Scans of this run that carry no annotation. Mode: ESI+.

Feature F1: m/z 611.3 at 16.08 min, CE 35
# DOMINANT (over 50%)
398.3 / 449.2
# INTERMEDIATE (15 to 50%)
397.3 / 399.2 / 448.2 / 450.2 / 578.2
# MINOR (up to 15%)
195.1 / 196.2 / 236.2 / 237.2 / 365.3 / 366.3 / 367.3 / 368.3 / 369.2 / 435.3 / 436.3 / 437.2 / 579.3 / 592.3 / 593.3

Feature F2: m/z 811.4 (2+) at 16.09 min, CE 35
# DOMINANT (over 50%)
736.6
# INTERMEDIATE (15 to 50%)
679.8 / 680.5 / 737.6 / 788.1
# MINOR (up to 15%)
666.0 / 681.4 / 722.7 / 728.2 / 789.1 / 793.2 / 794.0 / 801.6 / 994.5 / 995.6 / 1065.5 / 1066.5 / 1164.5 / 1165.5 / 1166.5 / 1221.6 / 1222.5

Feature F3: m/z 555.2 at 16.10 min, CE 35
# DOMINANT (over 50%)
371.0 / 372.0
# INTERMEDIATE (15 to 50%)
356.2 / 520.0 / 536.9 / 539.8 / 542.8
# MINOR (up to 15%)
355.1 / 410.0 / 443.1 / 453.0 / 467.9 / 508.8 / 510.0 / 511.9 / 516.4 / 519.3 / 523.9 / 531.1 / 538.8 / 543.7 / 548.8

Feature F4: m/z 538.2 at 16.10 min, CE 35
# DOMINANT (over 50%)
520.0
# INTERMEDIATE (15 to 50%)
462.4 / 500.8 / 521.1
# MINOR (up to 15%)
281.4 / 283.1 / 298.9 / 378.8 / 429.2 / 446.1 / 467.1 / 470.1 / 491.7 / 496.8 / 502.1 / 504.9 / 510.6 / 517.1 / 517.8 / 523.0 / 523.7 / 533.2

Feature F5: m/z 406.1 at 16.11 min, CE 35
# DOMINANT (over 50%)
365.0
# INTERMEDIATE (15 to 50%)
382.7
# MINOR (up to 15%)
377.9 / 382.0 / 388.0 / 391.0 / 391.9

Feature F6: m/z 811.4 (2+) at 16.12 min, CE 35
# DOMINANT (over 50%)
736.6
# INTERMEDIATE (15 to 50%)
680.1 / 722.8 / 737.6 / 788.1
# MINOR (up to 15%)
308.2 / 665.7 / 666.5 / 681.0 / 727.8 / 789.1 / 793.1 / 794.1 / 801.8 / 994.4 / 1065.5 / 1066.5 / 1164.6 / 1165.6 / 1166.6 / 1221.5 / 1222.5

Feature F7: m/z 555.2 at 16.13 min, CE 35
# DOMINANT (over 50%)
371.0 / 372.0
# INTERMEDIATE (15 to 50%)
356.1 / 508.9 / 520.0 / 534.8 / 537.3 / 538.5 / 540.0 / 543.3
# MINOR (up to 15%)
207.3 / 355.1 / 474.7 / 500.2 / 510.9 / 513.8 / 519.3 / 523.5 / 528.5 / 531.4 / 536.3 / 548.5

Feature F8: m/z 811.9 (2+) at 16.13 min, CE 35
# DOMINANT (over 50%)
680.3 / 736.8 / 737.6
# INTERMEDIATE (15 to 50%)
680.9 / 788.5 / 1165.5
# MINOR (up to 15%)
666.6 / 722.8 / 723.5 / 728.0 / 789.5 / 793.6 / 794.5 / 802.2 / 994.4 / 995.5 / 1065.5 / 1066.6 / 1067.6 / 1164.5 / 1166.6 / 1222.6

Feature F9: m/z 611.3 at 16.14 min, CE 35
# DOMINANT (over 50%)
398.2 / 449.2
# INTERMEDIATE (15 to 50%)
366.2 / 397.2 / 399.3 / 448.2 / 450.3 / 578.3
# MINOR (up to 15%)
195.1 / 196.2 / 224.2 / 236.1 / 237.2 / 365.2 / 367.2 / 368.2 / 369.3 / 436.2 / 437.1 / 579.3 / 592.2 / 593.2

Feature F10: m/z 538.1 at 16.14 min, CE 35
# DOMINANT (over 50%)
520.0
# INTERMEDIATE (15 to 50%)
282.7 / 417.0 / 457.4 / 493.7 / 504.5 / 510.6 / 520.9 / 522.3 / 524.6
# MINOR (up to 15%)
285.0 / 441.0 / 471.2 / 478.1 / 479.2 / 491.8 / 496.8 / 505.3 / 509.4 / 516.5 / 523.9 / 535.8

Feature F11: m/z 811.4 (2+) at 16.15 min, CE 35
# DOMINANT (over 50%)
680.1 / 736.6
# INTERMEDIATE (15 to 50%)
722.7 / 737.4 / 788.2 / 1164.6
# MINOR (up to 15%)
439.2 / 666.1 / 680.8 / 727.9 / 738.1 / 789.1 / 793.3 / 794.2 / 801.7 / 994.4 / 995.4 / 1065.5 / 1066.5 / 1165.5 / 1221.5 / 1222.6

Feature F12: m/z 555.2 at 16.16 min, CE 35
# DOMINANT (over 50%)
370.9 / 371.9
# INTERMEDIATE (15 to 50%)
356.1 / 508.9 / 519.9 / 537.2 / 539.9
# MINOR (up to 15%)
355.0 / 444.2 / 462.0 / 482.3 / 495.2 / 495.9 / 526.7 / 527.5 / 531.6 / 536.1 / 538.4 / 539.2 / 543.5 / 548.6 / 549.9

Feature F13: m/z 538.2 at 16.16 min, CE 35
# DOMINANT (over 50%)
470.0 / 492.2 / 504.9 / 520.0 / 521.1
# INTERMEDIATE (15 to 50%)
281.2 / 283.0 / 402.3 / 408.4 / 442.2 / 462.4 / 465.0 / 466.0 / 478.6 / 479.5 / 481.2 / 497.0 / 515.3 / 522.7 / 523.5 / 525.1 / 529.8

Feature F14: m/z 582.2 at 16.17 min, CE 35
# DOMINANT (over 50%)
370.9
# INTERMEDIATE (15 to 50%)
355.1
# MINOR (up to 15%)
207.1 / 223.1 / 267.0 / 281.1 / 518.9

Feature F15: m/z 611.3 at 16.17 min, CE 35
# DOMINANT (over 50%)
398.3 / 449.2
# INTERMEDIATE (15 to 50%)
397.3 / 399.3 / 448.2 / 450.3 / 578.2
# MINOR (up to 15%)
174.1 / 195.1 / 196.1 / 236.1 / 237.2 / 365.2 / 366.2 / 368.2 / 369.3 / 435.4 / 436.3 / 437.2 / 438.4 / 579.3 / 593.3

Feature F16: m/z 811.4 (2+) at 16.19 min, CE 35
# DOMINANT (over 50%)
736.6
# INTERMEDIATE (15 to 50%)
680.1 / 722.6 / 737.5 / 1164.6
# MINOR (up to 15%)
308.3 / 665.8 / 666.6 / 681.0 / 723.7 / 727.7 / 787.8 / 788.5 / 793.1 / 794.0 / 801.7 / 994.4 / 1065.5 / 1066.5 / 1165.6 / 1221.6 / 1222.5

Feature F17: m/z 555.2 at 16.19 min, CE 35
# DOMINANT (over 50%)
371.0 / 372.0
# INTERMEDIATE (15 to 50%)
355.4 / 356.1 / 457.6 / 509.0 / 520.0 / 525.0 / 526.9 / 536.9 / 539.7 / 542.7 / 548.6
# MINOR (up to 15%)
418.4 / 466.6 / 480.0 / 481.9 / 510.2 / 528.8 / 533.0 / 538.2 / 540.4

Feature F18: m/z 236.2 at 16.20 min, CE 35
# DOMINANT (over 50%)
166.1
# INTERMEDIATE (15 to 50%)
86.1 / 87.1
# MINOR (up to 15%)
151.0 / 221.2

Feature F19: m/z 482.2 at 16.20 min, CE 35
# DOMINANT (over 50%)
441.0
# INTERMEDIATE (15 to 50%)
436.0 / 440.3 / 464.0 / 467.6
# MINOR (up to 15%)
259.9 / 303.1 / 318.2 / 373.1 / 424.8 / 436.9 / 438.0 / 446.3 / 447.1 / 450.2 / 453.0 / 454.5 / 458.1 / 463.3 / 464.9 / 465.6 / 466.8

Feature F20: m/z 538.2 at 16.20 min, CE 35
# DOMINANT (over 50%)
281.0 / 491.1 / 492.2 / 504.8 / 520.0 / 522.4
# INTERMEDIATE (15 to 50%)
221.9 / 283.1 / 342.3 / 371.6 / 412.4 / 415.0 / 426.1 / 446.1 / 467.3 / 470.0 / 494.5 / 496.6 / 504.0 / 521.4 / 523.2 / 524.1

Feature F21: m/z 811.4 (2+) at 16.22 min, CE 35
# DOMINANT (over 50%)
736.6
# INTERMEDIATE (15 to 50%)
680.1 / 737.5 / 788.2 / 1164.6
# MINOR (up to 15%)
308.2 / 665.8 / 666.6 / 681.0 / 722.3 / 723.1 / 727.7 / 728.7 / 789.1 / 793.2 / 794.0 / 801.7 / 994.5 / 1065.5 / 1165.6 / 1221.7 / 1222.6

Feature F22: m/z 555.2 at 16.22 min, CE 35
# DOMINANT (over 50%)
372.0
# INTERMEDIATE (15 to 50%)
355.9 / 371.1 / 519.6 / 536.7 / 537.7 / 542.8 / 548.6
# MINOR (up to 15%)
440.1 / 458.3 / 462.0 / 483.3 / 484.8 / 508.5 / 509.2 / 510.8 / 513.6 / 520.3 / 525.8 / 535.0 / 539.0 / 541.1

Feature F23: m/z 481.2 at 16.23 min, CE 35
# DOMINANT (over 50%)
440.0
# MINOR (up to 15%)
372.1 / 434.9 / 435.7 / 445.9 / 453.0 / 455.7 / 457.0 / 457.8 / 462.3 / 463.0 / 463.7 / 471.6

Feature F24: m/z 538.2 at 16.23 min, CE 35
# DOMINANT (over 50%)
491.9 / 519.9 / 520.7
# INTERMEDIATE (15 to 50%)
282.2 / 394.0 / 444.1 / 470.0 / 493.2 / 496.9 / 502.1 / 504.9 / 509.5 / 522.9
# MINOR (up to 15%)
281.0 / 392.0 / 422.8 / 424.9 / 432.0 / 449.8 / 499.3 / 510.3 / 525.8

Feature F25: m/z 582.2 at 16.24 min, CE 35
# DOMINANT (over 50%)
370.9
# INTERMEDIATE (15 to 50%)
355.1
# MINOR (up to 15%)
207.0 / 223.1 / 267.1 / 281.1 / 444.9 / 503.0 / 518.7

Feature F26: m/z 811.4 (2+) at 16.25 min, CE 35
# DOMINANT (over 50%)
736.3 / 737.1
# INTERMEDIATE (15 to 50%)
666.1 / 679.8 / 680.5 / 722.6 / 788.1 / 1164.5 / 1165.5
# MINOR (up to 15%)
667.0 / 723.5 / 727.7 / 789.1 / 793.2 / 793.8 / 794.4 / 801.7 / 994.5 / 1065.6 / 1166.6 / 1221.6 / 1222.5

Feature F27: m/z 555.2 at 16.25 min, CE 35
# DOMINANT (over 50%)
371.1 / 372.0
# INTERMEDIATE (15 to 50%)
355.8 / 467.6 / 508.3 / 509.2 / 519.7 / 536.2 / 537.4 / 538.3 / 540.0 / 548.4
# MINOR (up to 15%)
282.2 / 355.0 / 427.9 / 460.8 / 482.0 / 511.2 / 511.9 / 527.5 / 532.9 / 542.8

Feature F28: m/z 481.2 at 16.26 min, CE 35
# DOMINANT (over 50%)
439.8
# MINOR (up to 15%)
223.9 / 380.6 / 394.7 / 435.0 / 435.9 / 446.1 / 457.1 / 462.8 / 463.6 / 465.5 / 481.0

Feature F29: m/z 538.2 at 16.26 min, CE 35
# DOMINANT (over 50%)
281.2 / 470.0 / 519.9 / 520.9
# INTERMEDIATE (15 to 50%)
328.2 / 408.9 / 445.2 / 456.3 / 464.8 / 466.3 / 469.0 / 472.1 / 491.0 / 492.0 / 495.1 / 496.8 / 504.8 / 517.0 / 522.8 / 527.3 / 528.5 / 531.0

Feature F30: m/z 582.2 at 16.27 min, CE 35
# DOMINANT (over 50%)
370.9
# INTERMEDIATE (15 to 50%)
355.1
# MINOR (up to 15%)
207.2 / 223.2 / 267.1 / 281.1 / 297.0 / 502.9 / 518.8 / 535.7

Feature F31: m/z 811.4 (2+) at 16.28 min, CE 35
# DOMINANT (over 50%)
736.6
# INTERMEDIATE (15 to 50%)
680.1 / 737.6 / 788.2
# MINOR (up to 15%)
456.2 / 665.9 / 666.6 / 681.0 / 722.7 / 727.7 / 789.0 / 793.2 / 794.3 / 801.8 / 994.4 / 1065.5 / 1066.5 / 1164.6 / 1165.6 / 1166.6 / 1221.6 / 1222.7

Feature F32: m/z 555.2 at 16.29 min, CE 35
# DOMINANT (over 50%)
371.0 / 372.0 / 536.6
# INTERMEDIATE (15 to 50%)
355.0 / 356.2 / 427.0 / 457.3 / 508.7 / 518.5 / 520.2 / 539.8 / 540.8 / 543.3 / 548.1 / 549.0
# MINOR (up to 15%)
412.1 / 452.6 / 458.0 / 512.0 / 526.0 / 537.3 / 546.1

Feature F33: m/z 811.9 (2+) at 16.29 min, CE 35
# DOMINANT (over 50%)
736.8
# INTERMEDIATE (15 to 50%)
680.3 / 681.0 / 722.9 / 737.6 / 788.5 / 1165.5
# MINOR (up to 15%)
665.9 / 666.6 / 728.0 / 789.6 / 793.3 / 794.0 / 802.2 / 995.5 / 1065.5 / 1066.5 / 1164.5 / 1166.5 / 1221.6 / 1222.6 / 1223.5

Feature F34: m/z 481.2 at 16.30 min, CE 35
# DOMINANT (over 50%)
439.8
# INTERMEDIATE (15 to 50%)
463.4
# MINOR (up to 15%)
298.1 / 367.0 / 371.7 / 434.9 / 435.6 / 446.0 / 456.9 / 457.6 / 462.5 / 466.3

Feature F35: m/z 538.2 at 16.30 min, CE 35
# DOMINANT (over 50%)
281.1 / 283.3 / 491.4 / 492.1 / 519.9 / 520.9 / 523.4
# INTERMEDIATE (15 to 50%)
416.9 / 446.1 / 470.1 / 472.9 / 482.8 / 494.0 / 496.8 / 501.8 / 505.1 / 507.1 / 512.8 / 518.8 / 522.4 / 526.5 / 538.0

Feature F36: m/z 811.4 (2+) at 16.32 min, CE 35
# DOMINANT (over 50%)
736.5
# INTERMEDIATE (15 to 50%)
679.8 / 680.5 / 737.5 / 1164.5
# MINOR (up to 15%)
308.1 / 666.0 / 722.6 / 723.6 / 728.2 / 788.1 / 789.0 / 792.8 / 793.6 / 801.7 / 994.5 / 1065.4 / 1066.5 / 1165.6 / 1166.7 / 1221.5 / 1222.6

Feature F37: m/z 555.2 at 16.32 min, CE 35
# DOMINANT (over 50%)
371.9
# INTERMEDIATE (15 to 50%)
370.8 / 508.7 / 520.0 / 537.2 / 538.2
# MINOR (up to 15%)
223.2 / 355.2 / 356.3 / 407.1 / 408.9 / 467.2 / 474.7 / 512.0 / 519.2 / 523.1 / 531.5 / 536.1 / 539.7 / 540.6 / 543.3 / 548.8

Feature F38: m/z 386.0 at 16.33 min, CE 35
# DOMINANT (over 50%)
350.0 / 353.0 / 367.8 / 370.8
# INTERMEDIATE (15 to 50%)
354.9
# MINOR (up to 15%)
338.0 / 339.0 / 351.9 / 355.8 / 372.4

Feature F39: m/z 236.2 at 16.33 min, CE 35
# DOMINANT (over 50%)
166.1
# INTERMEDIATE (15 to 50%)
86.1 / 87.2
# MINOR (up to 15%)
151.1 / 221.1

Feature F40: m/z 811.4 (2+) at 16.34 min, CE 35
# DOMINANT (over 50%)
736.6
# INTERMEDIATE (15 to 50%)
680.1 / 737.5 / 1164.5
# MINOR (up to 15%)
665.8 / 666.5 / 681.0 / 722.3 / 723.1 / 727.7 / 787.9 / 788.6 / 793.2 / 794.1 / 801.8 / 994.5 / 1065.5 / 1066.5 / 1165.5 / 1166.5 / 1221.6 / 1222.6

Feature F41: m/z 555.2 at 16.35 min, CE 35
# DOMINANT (over 50%)
370.8 / 372.0 / 508.9
# INTERMEDIATE (15 to 50%)
356.1 / 452.1 / 467.0 / 468.9 / 490.2 / 499.5 / 519.4 / 536.0 / 537.0 / 538.0 / 539.9 / 548.4
# MINOR (up to 15%)
355.4 / 431.4 / 503.3 / 504.9 / 511.4 / 520.1 / 543.0

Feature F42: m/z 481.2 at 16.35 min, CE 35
# DOMINANT (over 50%)
439.9
# MINOR (up to 15%)
372.1 / 409.6 / 411.0 / 434.9 / 437.8 / 445.1 / 446.1 / 449.0 / 452.7 / 453.8 / 456.8 / 457.5 / 463.0 / 463.8 / 465.4 / 466.1 / 467.0

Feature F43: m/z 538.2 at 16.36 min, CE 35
# DOMINANT (over 50%)
491.9 / 520.0
# INTERMEDIATE (15 to 50%)
462.5 / 469.9 / 472.0 / 472.7 / 505.3 / 507.1 / 520.9 / 537.8
# MINOR (up to 15%)
276.5 / 294.0 / 326.2 / 375.1 / 440.6 / 445.6 / 447.3 / 481.7 / 483.7 / 509.6 / 517.9 / 522.6

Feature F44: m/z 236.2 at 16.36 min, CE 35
# DOMINANT (over 50%)
166.1
# INTERMEDIATE (15 to 50%)
86.1 / 87.1
# MINOR (up to 15%)
151.2 / 221.2

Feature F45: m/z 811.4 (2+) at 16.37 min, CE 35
# DOMINANT (over 50%)
680.1 / 736.3 / 736.9
# INTERMEDIATE (15 to 50%)
666.1 / 722.7 / 737.6 / 788.2 / 1164.6
# MINOR (up to 15%)
439.1 / 456.2 / 681.0 / 728.2 / 789.2 / 793.2 / 794.1 / 801.7 / 994.4 / 1065.5 / 1066.6 / 1165.6 / 1221.6 / 1222.7

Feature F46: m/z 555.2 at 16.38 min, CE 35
# DOMINANT (over 50%)
370.9 / 372.0
# INTERMEDIATE (15 to 50%)
356.0 / 508.8 / 520.8 / 528.5 / 534.8 / 537.0 / 539.9 / 543.2
# MINOR (up to 15%)
303.7 / 378.9 / 440.2 / 474.8 / 482.5 / 505.9 / 513.7 / 519.9 / 529.5 / 530.7 / 536.2 / 538.1

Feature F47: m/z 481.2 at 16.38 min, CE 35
# DOMINANT (over 50%)
439.9
# MINOR (up to 15%)
368.6 / 372.0 / 435.0 / 437.9 / 439.2 / 445.8 / 450.7 / 456.0 / 457.5 / 462.8 / 463.7 / 465.3 / 466.0

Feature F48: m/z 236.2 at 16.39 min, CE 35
# DOMINANT (over 50%)
166.2
# INTERMEDIATE (15 to 50%)
86.1 / 87.1
# MINOR (up to 15%)
151.1 / 221.2

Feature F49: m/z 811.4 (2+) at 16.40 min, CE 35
# DOMINANT (over 50%)
736.6
# INTERMEDIATE (15 to 50%)
679.8 / 680.5 / 737.5 / 1164.5
# MINOR (up to 15%)
665.8 / 666.5 / 681.5 / 722.4 / 723.1 / 727.7 / 787.9 / 788.6 / 793.6 / 801.7 / 994.4 / 1065.4 / 1066.5 / 1165.6 / 1166.5 / 1221.6 / 1222.5

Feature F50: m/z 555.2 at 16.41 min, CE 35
# DOMINANT (over 50%)
372.0
# INTERMEDIATE (15 to 50%)
371.0 / 519.5 / 520.2 / 536.3 / 537.2 / 538.3 / 540.0 / 542.8 / 548.2
# MINOR (up to 15%)
268.0 / 461.6 / 484.1 / 508.4 / 511.8 / 513.0 / 513.9 / 525.2 / 529.7 / 531.4 / 534.3 / 540.9

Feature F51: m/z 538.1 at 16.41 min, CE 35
# DOMINANT (over 50%)
520.1
# INTERMEDIATE (15 to 50%)
281.1 / 283.2 / 470.0 / 474.5 / 480.7 / 490.9 / 492.1 / 495.3 / 520.8 / 523.0
# MINOR (up to 15%)
282.2 / 379.5 / 434.5 / 496.8 / 502.1 / 504.9 / 506.4 / 507.8 / 515.1 / 522.1 / 523.9

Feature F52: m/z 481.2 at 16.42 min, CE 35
# DOMINANT (over 50%)
440.0
# INTERMEDIATE (15 to 50%)
463.4
# MINOR (up to 15%)
318.8 / 366.9 / 371.3 / 372.1 / 416.7 / 425.0 / 435.0 / 439.3 / 440.8 / 445.9 / 457.2 / 458.0 / 465.3 / 466.1 / 480.8

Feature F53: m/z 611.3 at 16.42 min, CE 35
# DOMINANT (over 50%)
398.3 / 449.2
# INTERMEDIATE (15 to 50%)
397.2 / 399.2 / 448.2 / 450.2 / 578.3
# MINOR (up to 15%)
195.1 / 196.2 / 224.3 / 236.1 / 237.2 / 365.2 / 366.3 / 367.3 / 368.1 / 369.2 / 436.2 / 437.1 / 579.2 / 592.4 / 593.3

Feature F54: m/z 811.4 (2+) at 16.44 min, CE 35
# DOMINANT (over 50%)
736.6
# INTERMEDIATE (15 to 50%)
679.8 / 680.7 / 737.6 / 788.2 / 1164.5
# MINOR (up to 15%)
308.2 / 666.1 / 666.9 / 722.3 / 723.0 / 727.7 / 789.1 / 793.0 / 793.7 / 801.7 / 1065.5 / 1066.6 / 1165.6 / 1166.6 / 1221.6 / 1222.6

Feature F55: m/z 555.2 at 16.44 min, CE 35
# DOMINANT (over 50%)
371.0 / 372.0
# INTERMEDIATE (15 to 50%)
356.2 / 508.8 / 520.0 / 536.7 / 548.2
# MINOR (up to 15%)
267.0 / 345.4 / 355.1 / 407.5 / 408.8 / 456.3 / 480.8 / 509.9 / 512.2 / 519.3 / 537.7 / 538.7 / 539.9 / 541.1 / 542.8

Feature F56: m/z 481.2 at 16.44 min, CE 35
# DOMINANT (over 50%)
439.9
# INTERMEDIATE (15 to 50%)
463.2
# MINOR (up to 15%)
221.4 / 372.0 / 419.2 / 421.1 / 434.9 / 441.3 / 445.8 / 453.6 / 456.1 / 457.4 / 463.9 / 465.4

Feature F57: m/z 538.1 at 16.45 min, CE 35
# DOMINANT (over 50%)
520.1
# INTERMEDIATE (15 to 50%)
281.1 / 282.1 / 283.2 / 472.2 / 491.8 / 504.9 / 521.1 / 522.0
# MINOR (up to 15%)
290.3 / 415.3 / 446.7 / 469.9 / 485.1 / 492.4 / 493.6 / 494.8 / 496.8 / 500.6 / 508.9 / 523.9 / 526.0

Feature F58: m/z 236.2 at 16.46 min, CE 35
# DOMINANT (over 50%)
166.1
# INTERMEDIATE (15 to 50%)
86.1 / 87.1
# MINOR (up to 15%)
151.1 / 221.2

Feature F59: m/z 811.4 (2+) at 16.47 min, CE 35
# DOMINANT (over 50%)
680.1 / 736.6
# INTERMEDIATE (15 to 50%)
737.5 / 788.1 / 1164.5
# MINOR (up to 15%)
308.2 / 665.8 / 666.5 / 681.0 / 722.7 / 728.2 / 789.1 / 793.2 / 794.1 / 802.0 / 994.4 / 1065.5 / 1066.5 / 1165.5 / 1166.6 / 1221.6 / 1222.7

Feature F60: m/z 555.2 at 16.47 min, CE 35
# DOMINANT (over 50%)
371.0 / 371.9
# INTERMEDIATE (15 to 50%)
356.1 / 508.8 / 519.9 / 537.1 / 538.3 / 542.7
# MINOR (up to 15%)
224.1 / 426.8 / 461.6 / 466.4 / 494.0 / 498.0 / 498.7 / 510.3 / 526.5 / 531.6 / 536.4 / 539.4 / 540.6 / 543.4

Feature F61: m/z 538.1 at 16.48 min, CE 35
# DOMINANT (over 50%)
281.4 / 471.7 / 519.6 / 521.3 / 524.0
# INTERMEDIATE (15 to 50%)
282.1 / 283.4 / 311.7 / 389.9 / 426.0 / 446.0 / 481.9 / 491.9 / 492.7 / 493.3 / 496.8 / 503.2 / 507.2 / 517.1 / 520.5 / 522.1 / 523.3

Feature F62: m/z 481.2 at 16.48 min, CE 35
# DOMINANT (over 50%)
439.9
# MINOR (up to 15%)
371.9 / 435.0 / 446.0 / 456.9 / 457.8 / 462.4 / 463.2 / 463.9 / 465.9

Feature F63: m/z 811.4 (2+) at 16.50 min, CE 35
# DOMINANT (over 50%)
680.1 / 736.4 / 737.0
# INTERMEDIATE (15 to 50%)
666.2 / 722.6 / 788.2 / 1164.6 / 1165.6 / 1221.6
# MINOR (up to 15%)
308.2 / 681.0 / 723.5 / 727.9 / 738.0 / 789.1 / 793.2 / 793.9 / 801.6 / 1065.5 / 1066.6 / 1166.7 / 1222.6

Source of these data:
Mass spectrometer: LTQ-FT (Thermo Fisher Scientific)
Run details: a blank or control run
Data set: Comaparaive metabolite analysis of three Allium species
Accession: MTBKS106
